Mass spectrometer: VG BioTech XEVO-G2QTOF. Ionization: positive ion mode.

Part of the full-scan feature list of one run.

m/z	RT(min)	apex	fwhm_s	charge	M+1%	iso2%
102.093	12.04	3.1e2	1	-	-	-
233.081	12.04	3.0e2	1	-	-	-
368.301	12.04	3.7e2	1	-	-	-
170.095	12.04	3.1e2	2	-	-	-
375.211	12.04	4.3e2	2	-	-	-
422.307	12.05	2.9e2	2	-	-	-
228.195	12.05	3.8e2	1	-	-	-
266.158	12.05	3.3e2	1	-	-	-
251.184	12.05	4.2e2	2	-	-	-
115.085	12.05	2.7e2	1	-	-	-
457.263	12.06	3.5e2	1	-	-	-
196.065	12.06	2.9e2	2	-	-	-
250.181	12.06	4.0e2	1	-	-	-
368.305	12.06	3.2e2	1	-	-	-
149.023	12.06	3.0e2	3	-	-	-
195.124	12.06	2.8e2	0	-	-	-
429.239	12.06	4.2e2	1	-	-	-
391.287	12.07	2.7e2	1	-	-	-
250.177	12.07	3.4e2	1	-	-	-
149.026	12.07	2.8e2	1	-	-	-
171.148	12.07	4.1e2	2	-	-	-
187.124	12.08	3.0e2	1	-	-	-
231.100	12.08	2.7e2	1	-	-	-
391.295	12.08	3.0e2	1	-	-	-
251.188	12.08	3.0e2	2	-	-	-
249.205	12.09	4.9e2	1	-	-	-
112.087	12.09	5.6e2	1	-	-	-
234.021	12.09	3.4e2	1	-	-	-
171.146	12.09	2.7e2	1	-	-	-
368.304	12.09	3.3e2	1	-	-	-
354.289	12.09	2.9e2	1	-	-	-
187.127	12.09	3.4e2	2	-	-	-
279.089	12.10	5.1e2	1	-	-	-
229.142	12.10	5.7e2	5	1	20	-
207.158	12.11	2.7e2	1	-	-	-
158.097	12.11	3.7e2	3	-	-	-
217.105	12.12	5.2e2	4	-	-	-
245.112	12.12	4.5e2	1	-	-	-
102.128	12.12	3.4e2	2	-	-	-
196.065	12.12	2.9e2	3	-	-	-
174.130	12.12	4.7e2	2	-	-	-
429.241	12.12	4.4e2	9	-	-	-
130.160	12.12	3.8e2	2	-	-	-
231.100	12.12	3.4e2	2	-	-	-
232.021	12.12	2.8e2	1	-	-	-
457.270	12.12	2.7e2	1	-	-	-
170.099	12.12	4.1e2	1	-	-	-
257.140	12.12	2.9e2	1	-	-	-
359.247	12.12	3.3e2	1	-	-	-
171.148	12.12	2.9e2	1	-	-	-
170.096	12.13	4.8e2	1	-	-	-
233.082	12.13	3.7e2	2	-	-	-
459.307	12.13	2.8e2	1	-	-	-
207.162	12.13	2.7e2	2	-	-	-
289.143	12.13	3.5e2	2	-	-	-
139.916	12.13	3.0e2	1	-	-	-
115.087	12.13	2.9e2	1	-	-	-
173.082	12.14	2.8e2	1	-	-	-
207.157	12.14	3.6e2	1	-	-	-
698.229	12.14	2.9e2	1	-	-	-
413.268	12.14	2.7e2	1	-	-	-
375.218	12.14	6.0e2	1	-	-	-
684.206	12.14	2.8e2	2	-	-	-
171.151	12.15	4.1e2	2	-	-	-
699.224	12.15	3.1e2	2	-	-	-
170.099	12.15	5.4e2	1	-	-	-
149.022	12.15	3.4e2	1	-	-	-
158.097	12.15	3.1e2	2	-	-	-
249.207	12.15	4.6e2	2	-	-	-
173.078	12.15	3.7e2	3	-	-	-
686.209	12.16	2.7e2	0	-	-	-
158.094	12.16	3.5e2	1	-	-	-
698.218	12.16	3.7e2	1	-	-	-
705.131	12.16	3.5e2	4	-	-	-
375.216	12.16	6.2e2	10	-	-	-
684.197	12.16	3.3e2	0	-	-	-
339.350	12.16	3.0e2	2	-	-	-
187.127	12.16	3.0e2	2	-	-	-
368.305	12.17	3.8e2	0	1	35	-
182.192	12.17	4.8e2	4	-	-	-
229.141	12.17	5.9e2	3	-	-	-
232.016	12.17	3.8e2	1	-	-	-
684.202	12.17	3.1e2	1	-	-	-
234.028	12.17	2.9e2	1	-	-	-
217.106	12.18	4.9e2	4	-	-	-
359.242	12.18	4.0e2	1	-	-	-
104.109	12.18	2.8e2	1	-	-	-
354.287	12.18	3.3e2	1	-	-	-
707.126	12.18	2.7e2	1	-	-	-
289.148	12.18	4.6e2	1	-	-	-
101.069	12.19	5.7e2	1	-	-	-
705.118	12.19	2.6e2	1	-	-	-
234.020	12.19	3.3e2	4	-	-	-
262.186	12.19	2.7e2	1	-	-	-
112.087	12.20	4.2e2	2	-	-	-
229.144	12.20	6.1e2	2	-	-	-
251.187	12.20	3.2e2	1	-	-	-
102.092	12.20	2.7e2	1	-	-	-
526.432	12.20	2.7e2	1	-	-	-
289.138	12.20	3.3e2	4	-	-	-
233.080	12.20	4.3e2	3	-	-	-
698.213	12.20	3.0e2	1	-	-	-
139.914	12.21	3.2e2	2	-	-	-
158.097	12.21	3.8e2	4	-	-	-
173.079	12.21	2.7e2	2	-	-	-
231.101	12.21	3.6e2	2	-	-	-
170.096	12.21	3.8e2	2	-	-	-
104.107	12.22	3.4e2	1	-	-	-
234.019	12.22	3.5e2	4	-	-	-
229.140	12.22	5.5e2	1	-	-	-
130.160	12.22	3.1e2	3	-	-	-
217.108	12.22	5.5e2	1	-	-	-
196.062	12.23	2.9e2	1	-	-	-
257.136	12.23	2.7e2	2	-	-	-
368.301	12.23	5.4e2	4	-	-	-
112.090	12.23	3.5e2	1	-	-	-
170.099	12.23	3.0e2	1	-	-	-
115.088	12.23	3.0e2	1	-	-	-
280.249	12.23	2.7e2	1	-	-	-
354.286	12.23	3.7e2	3	-	-	-
338.337	12.24	3.8e2	2	-	-	-
112.088	12.24	5.2e2	3	-	-	-
217.105	12.25	5.6e2	3	-	-	-
391.284	12.27	4.8e2	2	-	-	-
115.086	12.27	2.8e2	3	-	-	-
158.093	12.27	2.9e2	0	-	-	-
354.292	12.27	3.4e2	2	-	-	-
170.099	12.27	3.2e2	1	-	-	-
236.167	12.28	3.3e2	2	-	-	-
375.212	12.28	4.9e2	3	-	-	-
173.079	12.28	3.3e2	4	-	-	-
526.429	12.28	3.1e2	1	-	-	-
229.142	12.28	6.4e2	5	1	25	-
233.080	12.28	5.0e2	3	-	-	-
217.103	12.29	3.6e2	0	-	-	-
112.085	12.29	2.9e2	1	-	-	-
287.165	12.29	5.3e2	1	-	-	-
207.160	12.30	3.0e2	1	-	-	-
422.303	12.30	2.8e2	1	-	-	-
245.116	12.30	6.3e2	7	-	-	-
139.915	12.30	4.0e2	1	-	-	-
115.086	12.31	3.0e2	1	-	-	-
368.297	12.31	5.8e2	2	-	-	-
429.242	12.31	4.6e2	2	1	46	-
391.281	12.31	3.8e2	1	-	-	-
354.283	12.31	2.9e2	2	-	-	-
331.205	12.31	2.8e2	1	-	-	-
173.078	12.31	3.4e2	1	-	-	-
234.016	12.31	3.4e2	2	-	-	-
359.241	12.32	3.1e2	1	-	-	-
289.139	12.32	2.6e2	0	-	-	-
233.087	12.32	2.6e2	1	-	-	-
102.129	12.32	4.6e2	1	-	-	-
171.149	12.33	4.8e2	2	-	-	-
149.025	12.33	2.9e2	1	-	-	-
429.242	12.33	5.1e2	2	-	-	-
232.016	12.33	3.4e2	1	-	-	-
280.098	12.33	2.7e2	1	-	-	-
171.146	12.33	2.8e2	1	-	-	-
632.126	12.34	3.8e2	1	-	-	-
207.158	12.34	4.0e2	0	-	-	-
633.105	12.35	3.4e2	1	1	48	-
245.119	12.35	5.6e2	1	-	-	-
170.096	12.35	4.5e2	2	1	16	-
289.140	12.35	2.6e2	1	-	-	-
217.110	12.35	3.3e2	1	-	-	-
625.202	12.35	5.5e2	2	-	-	-
249.206	12.35	3.7e2	1	-	-	-
158.098	12.36	4.0e2	2	1	17	-
130.159	12.36	3.3e2	1	-	-	-
391.280	12.36	2.7e2	1	-	-	-
173.076	12.37	2.7e2	0	-	-	-
612.182	12.37	5.7e2	3	1	42	-
429.235	12.37	3.1e2	2	-	-	-
217.106	12.37	5.8e2	5	-	-	-
249.206	12.37	3.6e2	2	-	-	-
354.284	12.37	3.4e2	3	1	29	-
429.250	12.37	2.8e2	1	-	-	-
182.191	12.37	5.5e2	5	-	-	-
633.109	12.38	4.4e2	1	-	-	-
173.079	12.38	3.0e2	1	-	-	-
149.024	12.38	3.0e2	2	-	-	-
626.201	12.38	4.4e2	2	-	-	-
632.130	12.38	3.2e2	1	-	-	-
130.158	12.38	3.0e2	1	-	-	-
391.287	12.38	2.7e2	2	-	-	-
625.206	12.39	4.1e2	2	-	-	-
112.090	12.39	2.9e2	2	-	-	-
139.915	12.39	3.3e2	2	-	-	-
232.016	12.40	3.5e2	1	-	-	-
612.190	12.40	3.3e2	1	-	-	-
245.116	12.40	5.3e2	1	-	-	-
170.098	12.41	5.0e2	1	1	21	-
359.244	12.41	3.0e2	2	-	-	-
158.098	12.41	3.5e2	4	-	-	-
368.311	12.41	3.0e2	1	-	-	-
207.162	12.41	2.7e2	1	-	-	-
287.165	12.41	6.2e2	3	-	-	-
233.082	12.42	3.8e2	1	-	-	-
251.187	12.42	3.4e2	1	-	-	-
